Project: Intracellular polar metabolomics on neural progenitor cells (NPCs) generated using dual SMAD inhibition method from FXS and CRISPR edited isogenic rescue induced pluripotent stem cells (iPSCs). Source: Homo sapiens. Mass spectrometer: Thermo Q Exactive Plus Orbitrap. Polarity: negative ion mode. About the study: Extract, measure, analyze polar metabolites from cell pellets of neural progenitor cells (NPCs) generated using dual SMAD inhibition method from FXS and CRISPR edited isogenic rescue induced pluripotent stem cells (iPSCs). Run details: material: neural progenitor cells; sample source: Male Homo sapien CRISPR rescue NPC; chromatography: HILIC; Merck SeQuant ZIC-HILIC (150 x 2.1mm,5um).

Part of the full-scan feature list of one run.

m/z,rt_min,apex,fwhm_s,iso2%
210.078,8.15,1.1e5,6,-
330.131,8.15,1.0e5,23,-
529.171,8.15,8.9e4,17,-
363.074,8.16,5.6e5,8,-
245.078,8.16,7.8e4,13,-
313.113,8.17,6.3e5,17,-
319.079,8.17,6.0e5,11,-
96.984,8.17,3.1e5,40,-
94.982,8.17,2.3e5,6,-
362.078,8.17,1.7e5,7,-
365.135,8.17,1.4e5,14,-
201.040,8.17,1.3e5,13,-
201.019,8.17,1.2e5,16,-
174.012,8.17,1.2e5,40,-
144.029,8.17,1.2e5,11,-
79.956,8.17,1.2e5,14,-
150.022,8.17,1.1e5,8,-
293.099,8.17,1.0e5,8,-
254.015,8.17,9.5e4,14,-
236.023,8.17,9.2e4,8,-
174.066,8.17,8.6e4,13,-
94.950,8.17,8.3e4,10,-
282.029,8.18,2.0e5,12,-
87.044,8.20,7.2e5,16,-
80.964,8.20,7.0e5,35,-
241.012,8.20,5.9e5,12,-
250.039,8.20,4.5e5,11,-
337.089,8.20,2.3e5,14,-
94.976,8.20,2.1e5,6,-
290.088,8.20,1.8e5,13,-
126.018,8.20,1.5e5,20,-
251.105,8.20,8.6e4,8,-
94.970,8.20,8.2e4,13,-
356.976,8.20,8.2e4,18,-
236.105,8.20,7.9e4,18,-
417.044,8.20,7.6e4,8,-
167.043,8.22,7.9e5,14,-
145.055,8.22,7.4e5,7,-
101.071,8.22,6.7e5,13,-
125.034,8.22,5.0e5,16,-
